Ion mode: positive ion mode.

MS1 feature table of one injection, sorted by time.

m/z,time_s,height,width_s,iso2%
258.091,523,2.5e5,16,-
258.132,523,1.5e5,15,-
401.136,523,8.5e4,16,-
190.050,523,7.0e4,25,-
424.114,523,6.8e4,12,-
166.062,523,6.4e4,18,-
318.078,523,3.9e4,15,-
538.163,523,3.9e4,22,-
184.073,524,4.2e5,35,-
259.107,524,3.9e5,16,-
225.048,524,2.7e5,19,-
71.073,524,1.3e5,13,-
132.050,524,1.1e5,10,-
258.067,524,1.0e5,9,-
181.008,524,7.2e4,18,-
258.549,524,5.2e4,16,-
144.138,524,4.8e4,19,-
441.103,524,4.7e4,15,-
295.050,524,4.4e4,9,-
237.169,524,4.1e4,21,-
430.229,524,4.0e4,10,-
249.969,524,3.9e4,6,-
86.096,526,1.6e5,13,-
515.212,526,7.6e4,6,-
159.113,526,3.7e4,12,-
284.106,527,1.2e5,15,-
393.290,527,5.9e4,22,-
403.136,527,5.5e4,10,-
120.043,527,3.5e4,12,-
499.216,529,3.5e5,15,-
294.108,529,2.4e5,15,-
175.073,529,2.1e5,13,-
98.984,529,1.9e5,6,-
176.092,529,1.4e5,19,-
296.065,529,1.3e5,13,-
316.162,529,9.8e4,16,-
248.169,529,7.5e4,16,-
208.154,529,6.5e4,15,-
362.083,529,6.0e4,22,-
421.335,529,5.5e4,19,-
441.408,529,5.2e4,9,-
488.235,529,4.7e4,7,-
110.289,529,4.6e4,9,-
159.076,529,4.2e4,16,-
230.095,529,4.1e4,7,-
272.151,529,3.4e4,12,-
336.087,530,3.8e5,16,-
405.209,530,1.6e5,16,-
123.040,530,1.5e5,34,-
285.104,530,9.4e4,12,-
463.144,530,8.4e4,9,-
312.120,530,7.6e4,9,-
123.100,530,5.4e4,19,-
93.059,530,5.4e4,13,-
302.243,530,4.1e4,15,-
189.051,530,4.1e4,10,-
87.055,530,3.7e4,13,-
296.097,532,1.8e5,12,-
211.019,532,8.9e4,12,-
176.080,532,6.6e4,15,-
126.066,532,4.6e4,16,-
119.045,533,1.7e5,13,-
688.113,533,1.0e5,12,-
309.129,533,8.4e4,12,-
402.094,533,7.8e4,12,-
361.086,533,5.2e4,16,-
334.089,533,4.9e4,13,-
237.108,535,2.1e5,9,-
177.051,535,1.7e5,10,-
295.113,535,5.5e4,13,-
328.104,535,5.5e4,12,-
175.043,535,5.3e4,15,-
721.505,536,7.4e4,18,-
186.124,536,4.2e4,18,-
158.154,538,1.9e5,96,-
176.139,538,1.1e5,13,-
255.008,538,8.4e4,19,-
237.196,538,5.2e4,21,-
284.294,538,4.0e4,15,-
138.055,538,3.6e4,19,-
154.100,539,1.4e5,9,-
367.093,539,1.3e5,15,-
117.113,539,1.3e5,13,-
202.180,539,9.7e4,21,-
427.099,539,8.2e4,12,-
113.107,539,7.1e4,46,-
457.303,539,6.9e4,22,-
354.083,539,3.8e4,10,-
267.107,541,3.6e4,6,-
146.165,542,3.9e5,28,-
85.052,542,1.7e5,7,-
164.067,542,1.2e5,25,-
277.102,542,7.2e4,9,-
191.040,544,3.4e5,10,-
315.114,544,2.3e5,9,-
147.060,544,1.0e5,10,-
225.053,544,7.0e4,9,-
244.165,544,6.5e4,19,-
358.163,545,2.0e5,15,-
315.127,545,1.4e5,6,-
461.358,545,1.2e5,21,-
473.264,545,7.0e4,27,-
130.041,547,3.9e5,7,-
136.062,547,3.8e5,31,-
152.032,547,2.0e5,9,-
542.069,547,1.7e5,6,-
147.168,547,6.9e4,13,-
477.163,548,3.3e5,6,-
151.048,548,3.3e5,12,-
185.032,548,2.4e5,13,-
345.077,548,2.0e5,9,-
75.031,548,1.6e5,7,-
235.634,548,9.4e4,16,-
72.081,548,8.3e4,22,-
686.096,550,3.3e5,12,-
126.022,550,2.2e5,18,-
366.064,550,7.7e4,12,-
73.789,551,2.8e5,10,-
74.023,551,1.7e5,10,-
213.160,551,6.9e4,28,-
85.052,552,4.2e5,10,-
81.045,552,1.8e5,19,-
377.028,552,1.5e5,12,-
101.073,552,1.2e5,16,-
130.038,554,3.1e5,10,-
147.093,554,2.6e5,12,-
155.043,555,3.3e5,13,-
102.074,555,1.8e5,18,-
351.055,555,1.6e5,12,-
150.084,555,1.5e5,19,-
75.031,555,1.4e5,15,-
212.090,555,1.0e5,12,-
130.064,557,3.9e5,10,-
130.033,557,3.5e5,12,-
133.055,557,3.2e5,4,-
147.058,557,3.0e5,18,-
492.114,557,3.0e5,12,-
147.095,557,2.7e5,16,-
85.028,557,2.4e5,10,-
147.065,557,2.3e5,25,-
146.889,557,1.8e5,18,-
149.077,557,1.3e5,18,-
112.039,557,1.1e5,31,-
172.073,557,1.1e5,18,-
93.021,557,9.7e4,12,-
130.035,558,3.2e5,13,-
113.023,558,2.5e5,10,-
147.097,558,1.8e5,4,-
483.109,558,1.5e5,7,-
140.034,558,8.6e4,19,-
90.055,560,4.3e5,17,-
133.020,560,2.3e5,10,-
111.008,560,1.2e5,10,-
73.028,560,8.0e4,7,-
144.982,561,4.1e5,34,-
361.182,561,3.0e5,16,-
395.027,561,2.8e5,16,-
552.074,561,2.0e5,19,-
588.086,561,1.9e5,17,-
554.115,561,1.2e5,19,-
147.266,561,1.2e5,9,-
323.144,561,1.1e5,18,-
70.029,561,1.0e5,10,-
313.011,561,1.0e5,13,-
98.024,561,9.9e4,7,-
97.028,561,9.5e4,7,-
314.107,561,6.3e4,7,-
420.106,563,4.3e5,12,-
157.061,563,3.2e5,16,-
85.028,563,2.6e5,10,-
228.090,563,2.4e5,20,-
446.186,563,2.2e5,12,-
473.119,563,2.2e5,10,-
738.133,563,2.1e5,12,-
251.069,563,2.0e5,12,-
268.102,563,1.8e5,25,-
391.017,563,1.7e5,23,-
190.035,563,1.7e5,17,-
365.105,563,1.7e5,18,-
593.042,563,1.6e5,13,-
102.128,563,1.5e5,18,-
215.066,563,1.4e5,20,-
208.045,563,1.4e5,12,-
412.088,563,1.2e5,13,-
276.071,563,1.2e5,13,-
386.092,563,1.2e5,13,-
146.045,563,1.1e5,19,-
280.102,563,1.0e5,12,-
259.092,563,9.3e4,9,-
86.060,564,3.1e5,20,-
278.086,564,2.3e5,18,-
398.016,564,2.1e5,18,-
200.025,564,1.9e5,16,-
101.060,564,1.9e5,13,-
173.056,564,1.8e5,17,-
296.097,564,1.6e5,15,-
570.075,564,1.4e5,15,-
393.082,564,1.3e5,18,-
144.029,564,1.1e5,15,-
422.108,564,9.9e4,6,-
